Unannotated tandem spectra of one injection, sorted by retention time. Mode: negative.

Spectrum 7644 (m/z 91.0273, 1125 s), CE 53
> 60 %: m/z 51.287,54.922,59.172,62.268,63.588,68.648,79.807,83.825,83.914,86.730

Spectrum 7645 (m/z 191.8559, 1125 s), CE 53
> 60 %: m/z 61.988
25–60 %: m/z 91.993,145.864
5–25 %: m/z 51.039,52.966,163.874

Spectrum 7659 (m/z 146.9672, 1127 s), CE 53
> 60 %: m/z 61.988

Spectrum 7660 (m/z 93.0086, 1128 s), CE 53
> 60 %: m/z 84.642,84.647

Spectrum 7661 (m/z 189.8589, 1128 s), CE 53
> 60 %: m/z 61.988
25–60 %: m/z 143.867,161.877
5–25 %: m/z 189.859
≤ 5 %: m/z 75.988

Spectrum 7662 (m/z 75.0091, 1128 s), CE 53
> 60 %: m/z 75.009
5–25 %: m/z 55.932,66.284,69.001

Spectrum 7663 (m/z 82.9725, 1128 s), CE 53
> 60 %: m/z 66.486

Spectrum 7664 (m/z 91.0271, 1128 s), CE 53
> 60 %: m/z 67.298,73.150

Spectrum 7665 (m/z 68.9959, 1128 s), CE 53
> 60 %: m/z 55.777,59.944

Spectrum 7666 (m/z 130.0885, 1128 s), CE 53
> 60 %: m/z 61.988
≤ 5 %: m/z 67.079,74.096,84.928,88.041

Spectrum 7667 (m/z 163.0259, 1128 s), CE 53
> 60 %: m/z 61.988
25–60 %: m/z 65.527,65.956,85.188,86.595,127.685,152.523
5–25 %: m/z 52.852,54.507,54.775,57.192

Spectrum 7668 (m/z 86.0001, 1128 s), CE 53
> 60 %: m/z 86.000
25–60 %: m/z 57.182,58.818,62.742,63.804,64.843

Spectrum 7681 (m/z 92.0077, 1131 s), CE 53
> 60 %: m/z 50.781,56.588,65.576,77.775,89.361

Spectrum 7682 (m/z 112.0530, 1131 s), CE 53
> 60 %: m/z 112.053
≤ 5 %: m/z 53.850,55.903,57.104,69.441,83.146,89.036,89.447,100.485,103.303

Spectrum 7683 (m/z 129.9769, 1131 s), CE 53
> 60 %: m/z 61.988
≤ 5 %: m/z 88.041,102.876

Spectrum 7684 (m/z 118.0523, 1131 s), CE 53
> 60 %: m/z 74.025,118.053
25–60 %: m/z 72.009,91.989,91.994,110.948

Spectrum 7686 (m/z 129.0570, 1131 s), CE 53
> 60 %: m/z 84.944
25–60 %: m/z 91.993
5–25 %: m/z 50.160,77.445,81.653

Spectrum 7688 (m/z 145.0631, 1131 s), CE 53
> 60 %: m/z 52.979,58.866,67.480,74.976,86.180,87.809,96.660,119.388,145.064

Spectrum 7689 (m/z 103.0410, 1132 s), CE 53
> 60 %: m/z 91.992
25–60 %: m/z 57.541,78.015,78.726

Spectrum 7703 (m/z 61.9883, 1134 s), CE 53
> 60 %: m/z 61.988

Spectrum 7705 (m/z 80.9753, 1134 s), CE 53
> 60 %: m/z 50.799,55.393,56.164,60.953,66.228,69.513,72.332,73.815,74.592,78.523

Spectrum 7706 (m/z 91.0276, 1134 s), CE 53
> 60 %: m/z 59.542,77.437

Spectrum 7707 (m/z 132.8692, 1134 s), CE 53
> 60 %: m/z 132.869
25–60 %: m/z 68.996
5–25 %: m/z 71.014,89.987,115.005

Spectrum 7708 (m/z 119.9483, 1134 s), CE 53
> 60 %: m/z 61.988
5–25 %: m/z 67.267,67.428,72.947,73.578,84.137

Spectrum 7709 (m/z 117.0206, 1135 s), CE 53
> 60 %: m/z 73.030
5–25 %: m/z 54.519,61.272,64.666,117.021

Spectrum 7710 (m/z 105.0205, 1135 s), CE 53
> 60 %: m/z 59.014
5–25 %: m/z 52.909,59.771

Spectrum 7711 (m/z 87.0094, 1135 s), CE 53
> 60 %: m/z 74.158,87.010
25–60 %: m/z 61.128

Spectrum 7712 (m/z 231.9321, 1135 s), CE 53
> 60 %: m/z 61.988
25–60 %: m/z 91.992,99.927,145.099
5–25 %: m/z 104.113,121.136

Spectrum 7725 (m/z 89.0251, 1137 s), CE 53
> 60 %: m/z 89.025
≤ 5 %: m/z 53.659,57.439,71.014

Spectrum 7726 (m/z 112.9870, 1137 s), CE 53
> 60 %: m/z 68.996
≤ 5 %: m/z 112.987

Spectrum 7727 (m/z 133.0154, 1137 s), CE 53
> 60 %: m/z 68.996
25–60 %: m/z 71.014,91.991,115.005

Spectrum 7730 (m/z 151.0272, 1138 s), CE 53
> 60 %: m/z 91.993,108.021,151.028
25–60 %: m/z 51.928,99.923

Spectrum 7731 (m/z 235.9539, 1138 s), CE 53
> 60 %: m/z 61.988
5–25 %: m/z 54.576,60.158,69.243,71.120,91.988,99.766,203.564

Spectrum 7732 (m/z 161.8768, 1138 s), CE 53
> 60 %: m/z 91.990,143.867,161.877
25–60 %: m/z 55.159,136.387

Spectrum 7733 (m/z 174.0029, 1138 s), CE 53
> 60 %: m/z 61.988
5–25 %: m/z 57.628,65.351,67.515,86.722,92.912,117.538,164.203

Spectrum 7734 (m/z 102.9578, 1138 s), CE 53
> 60 %: m/z 57.035,59.014

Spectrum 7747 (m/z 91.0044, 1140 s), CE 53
> 60 %: m/z 50.856,53.138,55.911,57.579,71.959

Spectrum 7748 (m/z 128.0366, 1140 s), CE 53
> 60 %: m/z 128.037
5–25 %: m/z 61.964,65.013,66.937,71.080,91.989

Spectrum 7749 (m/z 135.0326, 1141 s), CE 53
> 60 %: m/z 92.026,135.033
25–60 %: m/z 65.015
5–25 %: m/z 66.010,89.025
≤ 5 %: m/z 102.849,109.037

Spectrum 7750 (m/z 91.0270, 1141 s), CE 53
> 60 %: m/z 54.730,73.719,74.450

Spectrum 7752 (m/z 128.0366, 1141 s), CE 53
> 60 %: m/z 84.944
25–60 %: m/z 87.979,91.990
5–25 %: m/z 59.079

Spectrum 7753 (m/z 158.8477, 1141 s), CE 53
> 60 %: m/z 55.323,59.788,63.778,66.340,68.480,90.812,102.991

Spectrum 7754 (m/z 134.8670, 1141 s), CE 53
> 60 %: m/z 92.026
25–60 %: m/z 65.015,134.867
5–25 %: m/z 66.010,89.025
≤ 5 %: m/z 91.990,101.884

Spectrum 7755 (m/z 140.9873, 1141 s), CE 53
> 60 %: m/z 53.477,61.447,117.586

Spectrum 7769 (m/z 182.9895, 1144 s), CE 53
> 60 %: m/z 68.996
5–25 %: m/z 112.987

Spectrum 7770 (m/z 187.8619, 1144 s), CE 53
> 60 %: m/z 61.988,141.869
25–60 %: m/z 159.880
5–25 %: m/z 187.862
≤ 5 %: m/z 91.990

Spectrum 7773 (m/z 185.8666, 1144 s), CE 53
> 60 %: m/z 61.988
25–60 %: m/z 57.976,139.874,157.885

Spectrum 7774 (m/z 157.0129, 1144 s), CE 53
> 60 %: m/z 89.025
25–60 %: m/z 54.529,54.851,55.412,60.776,62.534,65.662,83.837,85.909,121.457,136.560

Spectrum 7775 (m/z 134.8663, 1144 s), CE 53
> 60 %: m/z 92.026
25–60 %: m/z 65.015
5–25 %: m/z 66.010,89.025,110.089,134.867
≤ 5 %: m/z 84.970,120.847,133.016

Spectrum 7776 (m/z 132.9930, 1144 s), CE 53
> 60 %: m/z 68.996
25–60 %: m/z 71.014,79.094,115.005
5–25 %: m/z 57.070

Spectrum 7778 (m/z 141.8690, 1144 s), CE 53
> 60 %: m/z 59.494,63.803,65.965,74.623,79.292,88.669,90.337,91.992,110.807,123.213

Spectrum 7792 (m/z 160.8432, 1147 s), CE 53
> 60 %: m/z 160.844
≤ 5 %: m/z 50.610,70.730,71.838,85.527,91.992,121.539,130.868,155.240

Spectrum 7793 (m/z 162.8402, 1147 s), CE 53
> 60 %: m/z 162.840
5–25 %: m/z 61.988
≤ 5 %: m/z 53.253,66.239,70.742,71.531,74.312,141.247

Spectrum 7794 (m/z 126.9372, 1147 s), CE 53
> 60 %: m/z 82.946
5–25 %: m/z 50.492,70.850,71.288,79.318,89.731,91.991,93.358,102.926,112.157

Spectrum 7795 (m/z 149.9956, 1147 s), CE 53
> 60 %: m/z 51.497,59.416,61.167,62.951,70.362,101.726,136.093

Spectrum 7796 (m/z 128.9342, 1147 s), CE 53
> 60 %: m/z 84.944
5–25 %: m/z 75.024,98.222,123.585

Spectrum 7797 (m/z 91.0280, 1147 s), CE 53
> 60 %: m/z 68.472,77.532

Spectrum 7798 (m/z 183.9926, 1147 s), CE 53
> 60 %: m/z 68.996
25–60 %: m/z 69.999
5–25 %: m/z 57.976,113.991,128.826

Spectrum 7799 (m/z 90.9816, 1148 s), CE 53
> 60 %: m/z 58.086,71.106,83.605

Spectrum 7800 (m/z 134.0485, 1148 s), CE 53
> 60 %: m/z 134.049
25–60 %: m/z 107.038
5–25 %: m/z 91.990,120.913

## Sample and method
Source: Mus musculus
Acquired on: Thermo Q Exactive Orbitrap
Dose: 3 µg per mouse
Time: 4 h after injection
Treatment: intracerebroventricular leptin
Material: duodenum intestinal content
This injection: chromatography: HILIC; Merck SeQuant ZIC-HILIC (150 x 2.1 mm, 5 µm); sample source: Intestinal content
Study: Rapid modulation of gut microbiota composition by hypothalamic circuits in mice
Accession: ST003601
